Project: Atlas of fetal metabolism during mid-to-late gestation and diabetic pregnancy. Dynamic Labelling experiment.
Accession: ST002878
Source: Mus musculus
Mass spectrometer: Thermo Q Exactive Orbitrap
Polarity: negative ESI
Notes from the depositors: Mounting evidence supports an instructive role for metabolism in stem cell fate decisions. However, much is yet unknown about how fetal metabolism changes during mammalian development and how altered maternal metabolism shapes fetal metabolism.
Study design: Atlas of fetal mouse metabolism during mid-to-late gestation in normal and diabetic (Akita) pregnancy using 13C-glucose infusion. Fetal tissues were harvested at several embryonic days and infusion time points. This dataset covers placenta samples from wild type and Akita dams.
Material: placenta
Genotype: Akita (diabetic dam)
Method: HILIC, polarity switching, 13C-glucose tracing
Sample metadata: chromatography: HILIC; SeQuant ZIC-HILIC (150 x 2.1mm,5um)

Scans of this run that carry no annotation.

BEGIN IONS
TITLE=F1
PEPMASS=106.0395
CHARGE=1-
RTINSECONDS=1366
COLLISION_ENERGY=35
64.0178 88
65.0130 132
79.0287 8
90.0076 6
102.0080 6
106.0395 999
END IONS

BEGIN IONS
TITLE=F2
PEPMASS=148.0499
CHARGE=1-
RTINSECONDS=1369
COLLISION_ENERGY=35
52.0754 214
65.0130 282
65.9972 313
79.9558 259
106.0394 999
107.0232 383
121.0500 293
122.0238 442
122.0346 908
END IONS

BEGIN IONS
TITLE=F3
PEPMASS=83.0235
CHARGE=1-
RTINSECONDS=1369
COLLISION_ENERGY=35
59.9838 36
65.0130 35
65.9970 9
70.9839 6
83.0235 999
END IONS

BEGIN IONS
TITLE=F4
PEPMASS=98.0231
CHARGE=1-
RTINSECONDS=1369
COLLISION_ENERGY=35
50.9034 10
70.0284 35
80.8682 17
98.0232 999
END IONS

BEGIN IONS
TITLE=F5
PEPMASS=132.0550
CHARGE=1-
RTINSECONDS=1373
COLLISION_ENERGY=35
65.0130 423
67.0287 271
82.0398 165
91.0286 999
92.0240 268
93.0749 179
105.0438 206
106.0399 758
108.8806 168
119.0513 180
END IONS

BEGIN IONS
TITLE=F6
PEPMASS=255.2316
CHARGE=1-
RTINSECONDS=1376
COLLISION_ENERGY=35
166.0531 6
255.2318 999
END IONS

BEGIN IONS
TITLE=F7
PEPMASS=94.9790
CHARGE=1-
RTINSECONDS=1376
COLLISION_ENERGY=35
76.9685 999
94.9791 351
END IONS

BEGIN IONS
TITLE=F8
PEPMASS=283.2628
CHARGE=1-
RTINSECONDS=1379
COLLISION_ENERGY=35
274.9350 6
283.2629 999
END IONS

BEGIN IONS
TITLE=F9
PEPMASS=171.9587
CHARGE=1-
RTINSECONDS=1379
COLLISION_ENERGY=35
65.9945 999
76.0342 218
89.0122 214
96.9585 359
111.9374 224
127.8818 239
130.0398 220
END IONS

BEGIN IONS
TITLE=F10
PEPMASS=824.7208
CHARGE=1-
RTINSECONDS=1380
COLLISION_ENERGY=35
64.2220 450
91.1868 960
100.6339 327
163.7458 355
178.8583 368
212.5796 477
606.4972 405
612.7919 999
END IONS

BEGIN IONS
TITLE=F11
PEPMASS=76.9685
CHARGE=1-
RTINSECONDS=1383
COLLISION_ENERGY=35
58.9704 5
59.9657 13
76.9685 999
END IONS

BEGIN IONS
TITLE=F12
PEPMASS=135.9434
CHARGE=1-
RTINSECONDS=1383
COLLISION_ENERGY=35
109.9404 999
135.9434 694
END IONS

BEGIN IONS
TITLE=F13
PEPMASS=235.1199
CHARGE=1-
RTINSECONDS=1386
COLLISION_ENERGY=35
121.0391 61
177.0905 281
194.9503 44
207.1375 56
217.0850 44
217.1084 60
218.0935 199
220.0973 61
220.1456 173
235.1194 999
END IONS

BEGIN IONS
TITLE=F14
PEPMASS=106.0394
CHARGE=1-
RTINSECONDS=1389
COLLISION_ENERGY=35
64.0177 66
65.0130 110
79.1005 18
86.0708 18
106.0395 999
END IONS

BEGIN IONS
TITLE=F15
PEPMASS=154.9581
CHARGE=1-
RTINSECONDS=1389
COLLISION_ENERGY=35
76.9686 20
134.8823 18
154.9581 999
END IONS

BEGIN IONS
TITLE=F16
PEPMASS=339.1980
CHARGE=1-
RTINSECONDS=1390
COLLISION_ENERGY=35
52.0262 40
52.9456 44
88.9628 48
162.8830 55
169.0302 48
182.9447 54
183.0099 93
194.7766 50
339.1985 999
END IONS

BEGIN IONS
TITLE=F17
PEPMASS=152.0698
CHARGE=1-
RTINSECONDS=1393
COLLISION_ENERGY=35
74.9729 356
79.9560 999
122.0352 574
152.0704 841
END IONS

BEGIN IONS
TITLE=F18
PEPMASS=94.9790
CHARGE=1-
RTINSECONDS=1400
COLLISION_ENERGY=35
76.9685 999
94.9791 455
END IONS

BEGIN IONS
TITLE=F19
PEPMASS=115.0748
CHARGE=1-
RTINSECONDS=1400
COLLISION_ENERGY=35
59.9838 202
71.0122 199
71.0487 163
90.9964 54
115.0749 999
END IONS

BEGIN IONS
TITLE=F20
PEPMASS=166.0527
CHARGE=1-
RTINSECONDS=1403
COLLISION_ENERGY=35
79.9558 363
80.9636 26
166.0528 999
END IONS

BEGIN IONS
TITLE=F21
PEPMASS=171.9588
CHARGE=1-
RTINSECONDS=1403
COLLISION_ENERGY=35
50.9786 197
61.5407 214
65.9945 999
91.1859 319
125.5204 244
136.7628 230
169.2632 232
END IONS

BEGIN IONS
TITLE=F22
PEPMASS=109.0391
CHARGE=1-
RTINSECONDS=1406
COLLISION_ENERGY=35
57.3098 979
59.3308 999
63.4668 899
69.5042 918
81.5247 929
END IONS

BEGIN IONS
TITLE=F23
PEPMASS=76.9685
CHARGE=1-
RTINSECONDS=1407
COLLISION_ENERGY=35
58.9704 9
59.9658 7
76.9685 999
END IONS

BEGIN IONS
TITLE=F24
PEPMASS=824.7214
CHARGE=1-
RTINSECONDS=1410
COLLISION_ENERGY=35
142.1054 292
196.2441 316
206.9479 323
208.0445 290
337.3190 325
369.1781 290
400.8652 434
495.0878 290
506.8274 593
612.7919 999
END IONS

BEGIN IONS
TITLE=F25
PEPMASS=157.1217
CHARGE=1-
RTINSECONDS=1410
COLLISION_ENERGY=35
94.9917 37
101.8823 30
113.0591 139
113.0957 24
134.9718 37
157.1219 999
END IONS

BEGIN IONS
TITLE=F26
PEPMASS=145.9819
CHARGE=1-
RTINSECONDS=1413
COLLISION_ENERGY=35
56.9943 999
62.0560 771
64.9976 713
78.0340 735
78.8962 906
END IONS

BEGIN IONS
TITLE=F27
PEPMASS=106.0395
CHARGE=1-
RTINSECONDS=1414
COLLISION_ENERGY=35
60.9516 24
64.0178 87
65.0130 102
65.0736 26
106.0395 999
END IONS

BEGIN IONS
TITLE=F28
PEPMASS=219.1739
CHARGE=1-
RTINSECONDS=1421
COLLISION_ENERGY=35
62.9843 11
69.0870 9
93.0928 10
145.9570 12
219.1741 999
END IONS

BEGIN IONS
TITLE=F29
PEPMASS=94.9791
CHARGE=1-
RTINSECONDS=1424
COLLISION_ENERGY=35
76.9685 999
94.9791 493
END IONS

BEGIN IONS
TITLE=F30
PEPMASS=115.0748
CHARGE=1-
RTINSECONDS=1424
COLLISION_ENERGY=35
59.9839 120
71.0123 201
71.0487 155
115.0749 999
END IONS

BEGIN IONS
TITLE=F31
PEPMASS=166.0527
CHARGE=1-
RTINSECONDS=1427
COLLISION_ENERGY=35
79.9558 359
80.9635 32
166.0528 999
END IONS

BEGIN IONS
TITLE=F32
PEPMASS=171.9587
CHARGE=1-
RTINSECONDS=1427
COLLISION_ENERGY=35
65.9946 999
68.0914 215
72.0637 283
135.0277 247
END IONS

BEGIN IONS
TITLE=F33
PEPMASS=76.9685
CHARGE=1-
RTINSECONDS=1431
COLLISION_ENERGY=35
58.9702 6
59.9658 10
76.9685 999
END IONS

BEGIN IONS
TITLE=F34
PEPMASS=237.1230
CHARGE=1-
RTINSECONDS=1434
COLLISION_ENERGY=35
114.0446 15
114.9236 16
146.8454 14
150.1264 22
187.0006 18
193.1329 151
221.8911 17
237.1234 999
END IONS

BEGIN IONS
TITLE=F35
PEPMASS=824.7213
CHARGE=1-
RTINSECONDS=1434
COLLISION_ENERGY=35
77.8772 278
188.2095 307
399.3954 282
400.8665 372
506.8369 379
612.7942 999
718.7520 414
END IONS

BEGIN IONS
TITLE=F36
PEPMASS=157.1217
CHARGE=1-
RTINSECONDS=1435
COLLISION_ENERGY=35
52.8965 21
54.9903 20
110.1505 22
113.0593 121
113.0956 39
134.9710 70
157.1218 999
END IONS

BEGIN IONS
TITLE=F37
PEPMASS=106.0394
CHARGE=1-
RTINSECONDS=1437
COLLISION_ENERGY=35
61.1034 18
62.8829 22
63.6359 19
64.0177 82
65.0129 123
72.3404 19
75.5865 22
91.1820 18
91.1870 25
106.0394 999
END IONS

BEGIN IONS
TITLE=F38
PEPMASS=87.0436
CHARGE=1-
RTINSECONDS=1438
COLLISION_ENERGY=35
64.9166 41
84.9023 40
87.0435 999
END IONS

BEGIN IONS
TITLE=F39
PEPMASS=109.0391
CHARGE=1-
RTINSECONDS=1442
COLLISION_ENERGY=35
55.1011 906
57.0546 973
60.9323 796
63.6191 895
84.0090 999
END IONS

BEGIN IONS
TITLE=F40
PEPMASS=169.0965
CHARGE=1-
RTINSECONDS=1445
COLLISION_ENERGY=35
71.0124 66
125.0960 41
169.0968 999
END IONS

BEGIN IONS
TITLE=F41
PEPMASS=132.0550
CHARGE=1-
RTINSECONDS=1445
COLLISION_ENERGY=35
71.9887 42
79.9029 45
105.0443 42
115.9191 999
END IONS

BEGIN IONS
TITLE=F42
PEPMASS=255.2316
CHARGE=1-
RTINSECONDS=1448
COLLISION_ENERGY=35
166.0534 16
255.2318 999
END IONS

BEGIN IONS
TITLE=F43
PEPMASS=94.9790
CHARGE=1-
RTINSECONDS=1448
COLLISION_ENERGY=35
76.9685 999
94.9790 509
END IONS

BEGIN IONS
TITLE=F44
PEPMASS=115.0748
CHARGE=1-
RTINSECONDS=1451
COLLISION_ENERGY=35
59.9838 136
61.9321 42
61.9685 49
71.0123 195
71.0488 164
73.0391 49
73.0456 49
115.0747 999
END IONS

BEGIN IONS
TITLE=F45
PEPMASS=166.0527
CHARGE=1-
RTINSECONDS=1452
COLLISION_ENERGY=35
79.9558 364
80.9636 32
166.0528 999
END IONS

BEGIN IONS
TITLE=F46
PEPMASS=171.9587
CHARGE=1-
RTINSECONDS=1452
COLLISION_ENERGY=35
51.0148 201
53.0261 172
65.9946 999
68.9635 208
90.9922 197
139.9497 235
END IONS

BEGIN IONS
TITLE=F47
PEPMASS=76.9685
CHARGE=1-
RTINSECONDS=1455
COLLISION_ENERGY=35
59.9658 6
76.9685 999
END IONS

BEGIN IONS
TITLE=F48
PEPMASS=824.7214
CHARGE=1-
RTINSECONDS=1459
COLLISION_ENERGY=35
139.0878 190
189.9542 199
405.7731 207
445.7925 207
465.7793 197
506.8275 419
531.3882 250
546.2131 198
612.7900 999
775.9151 198
END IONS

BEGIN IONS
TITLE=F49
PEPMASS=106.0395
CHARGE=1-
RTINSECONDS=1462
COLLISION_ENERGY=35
60.2268 18
63.2930 18
64.0177 83
65.0130 122
71.8662 21
76.7988 18
78.5016 20
106.0395 999
END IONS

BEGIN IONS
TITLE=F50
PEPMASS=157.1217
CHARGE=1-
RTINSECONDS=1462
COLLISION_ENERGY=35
59.0322 20
75.9439 22
82.8791 22
113.0593 168
113.0957 45
130.0392 38
134.9715 57
157.1218 999
END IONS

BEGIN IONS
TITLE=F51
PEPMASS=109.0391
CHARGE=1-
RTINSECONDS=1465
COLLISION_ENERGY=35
51.9755 890
59.1982 999
69.4988 914
99.4236 917
END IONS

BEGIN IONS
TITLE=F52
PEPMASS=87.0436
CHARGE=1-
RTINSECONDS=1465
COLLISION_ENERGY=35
54.8947 37
69.1431 37
78.0027 40
85.2442 44
87.0436 999
END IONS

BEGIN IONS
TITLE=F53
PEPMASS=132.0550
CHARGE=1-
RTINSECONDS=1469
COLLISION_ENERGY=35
52.8393 51
56.1741 42
73.0546 44
91.1849 87
115.9191 999
122.4817 55
125.1953 53
END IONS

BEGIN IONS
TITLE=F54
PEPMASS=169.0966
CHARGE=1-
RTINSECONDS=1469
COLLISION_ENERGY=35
60.8882 19
71.0123 80
84.9678 19
89.0311 22
125.0961 51
169.0968 999
END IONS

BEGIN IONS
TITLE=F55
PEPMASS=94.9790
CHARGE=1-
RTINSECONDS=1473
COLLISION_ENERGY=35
76.9685 999
94.9791 531
END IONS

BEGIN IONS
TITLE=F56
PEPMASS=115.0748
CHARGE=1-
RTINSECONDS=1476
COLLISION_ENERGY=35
52.9194 51
59.9839 131
71.0124 195
71.0486 125
99.8865 58
115.0748 999
END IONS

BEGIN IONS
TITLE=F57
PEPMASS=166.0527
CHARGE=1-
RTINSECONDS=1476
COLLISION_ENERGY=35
79.9558 372
80.9636 25
166.0528 999
END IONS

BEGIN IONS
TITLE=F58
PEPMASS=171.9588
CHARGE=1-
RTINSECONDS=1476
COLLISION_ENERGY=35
65.9946 999
71.0879 185
86.0230 242
END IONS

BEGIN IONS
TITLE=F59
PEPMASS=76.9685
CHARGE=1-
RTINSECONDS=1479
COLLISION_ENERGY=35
59.9658 8
76.9685 999
END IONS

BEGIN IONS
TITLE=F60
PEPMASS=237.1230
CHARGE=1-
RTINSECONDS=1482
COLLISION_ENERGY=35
193.1329 144
237.1235 999
END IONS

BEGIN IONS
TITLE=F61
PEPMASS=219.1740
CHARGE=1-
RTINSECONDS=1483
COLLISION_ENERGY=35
103.0247 11
219.1741 999
END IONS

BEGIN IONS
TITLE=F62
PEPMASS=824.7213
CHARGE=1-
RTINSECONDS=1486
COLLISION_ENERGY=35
63.8863 127
148.1353 166
188.9370 149
331.4093 153
461.7385 165
506.8313 437
574.1387 175
612.7968 999
END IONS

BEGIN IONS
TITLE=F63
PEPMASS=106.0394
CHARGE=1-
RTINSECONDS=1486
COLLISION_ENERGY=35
64.0177 99
65.0129 125
103.7079 17
106.0395 999
END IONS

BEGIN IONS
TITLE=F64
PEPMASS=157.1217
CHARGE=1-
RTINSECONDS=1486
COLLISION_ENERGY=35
55.9296 17
60.9364 17
113.0592 95
130.0393 28
134.9718 31
157.1218 999
END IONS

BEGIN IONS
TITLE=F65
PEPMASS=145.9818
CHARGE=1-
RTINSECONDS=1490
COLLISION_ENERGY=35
57.9482 793
58.2680 783
86.2468 999
92.1817 881
126.2570 962
END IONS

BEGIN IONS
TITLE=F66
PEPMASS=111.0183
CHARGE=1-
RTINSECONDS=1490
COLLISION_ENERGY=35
50.7525 229
51.8149 240
57.1245 204
61.6128 224
71.1613 222
75.2225 223
82.2376 213
111.0184 999
END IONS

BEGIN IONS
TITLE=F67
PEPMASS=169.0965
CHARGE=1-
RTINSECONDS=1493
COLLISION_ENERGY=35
71.0123 61
110.0862 21
114.9140 20
125.0961 30
169.0967 999
END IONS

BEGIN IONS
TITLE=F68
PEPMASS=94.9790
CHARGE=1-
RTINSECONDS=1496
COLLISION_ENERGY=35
76.9685 999
94.9790 543
END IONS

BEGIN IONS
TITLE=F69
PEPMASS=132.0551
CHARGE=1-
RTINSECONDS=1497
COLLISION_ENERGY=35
54.9995 58
66.0186 66
100.0465 73
115.9191 999
END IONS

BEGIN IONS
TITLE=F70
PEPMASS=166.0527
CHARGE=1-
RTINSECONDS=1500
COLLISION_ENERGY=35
79.9558 363
80.9636 31
166.0527 999
END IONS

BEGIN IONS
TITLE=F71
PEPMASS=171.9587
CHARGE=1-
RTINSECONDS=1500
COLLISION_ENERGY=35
65.9945 999
128.0783 267
142.1713 271
END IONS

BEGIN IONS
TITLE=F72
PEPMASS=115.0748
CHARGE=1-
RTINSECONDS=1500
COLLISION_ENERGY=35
59.9837 82
71.0123 216
71.0488 95
111.9923 60
115.0748 999
END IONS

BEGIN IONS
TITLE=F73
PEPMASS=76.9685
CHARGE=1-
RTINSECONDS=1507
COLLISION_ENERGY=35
59.9658 8
76.9685 999
END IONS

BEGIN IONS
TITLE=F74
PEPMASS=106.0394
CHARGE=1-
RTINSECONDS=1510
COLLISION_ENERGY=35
50.8213 27
64.0177 78
65.0130 103
106.0395 999
END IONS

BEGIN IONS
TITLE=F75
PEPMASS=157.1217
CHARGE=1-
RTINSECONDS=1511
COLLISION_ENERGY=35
113.0592 102
130.0399 44
134.9717 44
157.1220 999
END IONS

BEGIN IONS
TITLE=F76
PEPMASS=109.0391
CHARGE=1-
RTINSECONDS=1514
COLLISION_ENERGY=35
54.4041 264
58.5577 262
59.1338 290
70.0289 301
80.2069 279
91.1831 999
END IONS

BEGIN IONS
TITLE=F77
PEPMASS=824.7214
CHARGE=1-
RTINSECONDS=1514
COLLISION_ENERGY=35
111.0803 133
188.9375 212
219.1402 157
506.8317 451
612.7924 999
718.7531 255
END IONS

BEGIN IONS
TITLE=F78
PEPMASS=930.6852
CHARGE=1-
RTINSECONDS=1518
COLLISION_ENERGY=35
69.0266 205
146.8352 238
174.9511 225
470.0294 251
475.4131 289
574.0471 295
612.7914 379
718.7581 999
END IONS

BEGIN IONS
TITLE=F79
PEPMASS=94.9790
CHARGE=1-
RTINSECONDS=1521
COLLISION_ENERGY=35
76.9685 999
94.9790 561
END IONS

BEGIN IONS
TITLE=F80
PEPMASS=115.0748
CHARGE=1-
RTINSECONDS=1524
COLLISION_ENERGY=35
59.9837 219
71.0123 270
71.0487 213
97.0278 84
115.0749 999
END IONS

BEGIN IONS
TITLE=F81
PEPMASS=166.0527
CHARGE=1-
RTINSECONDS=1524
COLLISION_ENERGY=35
79.9558 362
80.9636 28
166.0528 999
END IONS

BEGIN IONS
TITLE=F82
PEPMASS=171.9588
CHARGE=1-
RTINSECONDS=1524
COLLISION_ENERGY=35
51.0138 191
65.9947 999
121.9753 241
END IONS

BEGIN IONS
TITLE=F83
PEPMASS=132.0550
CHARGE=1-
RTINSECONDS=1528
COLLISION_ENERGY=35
63.7334 64
64.0172 61
65.0127 77
88.7320 59
92.2569 68
115.9191 999
END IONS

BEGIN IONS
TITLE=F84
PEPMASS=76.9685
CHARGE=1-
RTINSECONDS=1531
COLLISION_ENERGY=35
75.9607 67
76.9685 999
END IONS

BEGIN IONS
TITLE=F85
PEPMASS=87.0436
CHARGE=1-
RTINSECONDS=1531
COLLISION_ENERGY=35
53.0205 32
73.3769 35
73.7874 52
81.4502 39
84.8235 47
87.0436 999
END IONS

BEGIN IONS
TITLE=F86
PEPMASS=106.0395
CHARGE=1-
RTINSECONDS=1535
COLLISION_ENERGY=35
64.0178 77
65.0129 94
68.7611 24
70.8349 20
94.3491 22
106.0394 999
END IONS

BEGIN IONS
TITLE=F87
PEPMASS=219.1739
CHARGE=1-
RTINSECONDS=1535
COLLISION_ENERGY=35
97.0346 9
212.2074 12
219.1741 999
END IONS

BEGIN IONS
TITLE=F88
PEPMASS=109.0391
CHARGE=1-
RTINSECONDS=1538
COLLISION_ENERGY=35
53.9841 688
63.2980 999
91.1860 888
104.4809 840
END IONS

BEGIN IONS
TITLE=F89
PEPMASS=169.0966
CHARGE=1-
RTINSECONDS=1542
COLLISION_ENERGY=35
71.0125 51
125.0954 55
169.0967 999
END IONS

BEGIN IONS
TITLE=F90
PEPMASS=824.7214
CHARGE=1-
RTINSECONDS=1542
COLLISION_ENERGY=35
188.9371 209
206.9482 197
506.8327 331
612.7970 999
718.7545 258
END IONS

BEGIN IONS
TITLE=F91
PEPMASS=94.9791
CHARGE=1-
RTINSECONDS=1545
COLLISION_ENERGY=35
76.9685 999
94.9791 573
END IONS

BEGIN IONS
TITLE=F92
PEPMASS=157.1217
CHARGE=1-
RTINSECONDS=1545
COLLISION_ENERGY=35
65.9956 16
113.0589 109
130.0391 25
134.9711 20
157.1218 999
END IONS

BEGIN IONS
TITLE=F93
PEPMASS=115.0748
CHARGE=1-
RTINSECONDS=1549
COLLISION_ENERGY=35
59.9838 142
66.0170 42
71.0123 237
71.0487 139
79.9292 48
115.0748 999
END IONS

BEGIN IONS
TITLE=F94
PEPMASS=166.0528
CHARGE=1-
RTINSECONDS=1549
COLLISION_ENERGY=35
79.9558 374
80.9636 28
166.0528 999
END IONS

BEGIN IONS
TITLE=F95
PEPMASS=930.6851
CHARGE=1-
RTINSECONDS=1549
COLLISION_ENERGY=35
148.9015 327
321.0336 373
337.6786 451
489.5339 380
612.7940 526
718.7537 999
END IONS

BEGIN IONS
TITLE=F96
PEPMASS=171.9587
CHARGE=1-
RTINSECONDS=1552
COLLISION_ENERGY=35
65.9946 999
80.0926 201
138.8969 223
END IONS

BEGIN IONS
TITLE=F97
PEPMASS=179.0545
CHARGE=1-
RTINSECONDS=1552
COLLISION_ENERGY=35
56.3944 336
57.4185 348
69.8384 364
87.0070 414
91.1863 999
108.1244 362
120.9072 466
END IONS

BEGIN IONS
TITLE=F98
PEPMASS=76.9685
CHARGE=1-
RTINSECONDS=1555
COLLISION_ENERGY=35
59.9658 7
76.9685 999
END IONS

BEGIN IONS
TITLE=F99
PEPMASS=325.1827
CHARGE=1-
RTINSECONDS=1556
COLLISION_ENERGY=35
115.1480 21
183.0107 74
325.1829 999
END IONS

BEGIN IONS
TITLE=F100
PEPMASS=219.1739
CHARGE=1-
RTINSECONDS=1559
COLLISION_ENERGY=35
50.0067 10
219.1741 999
END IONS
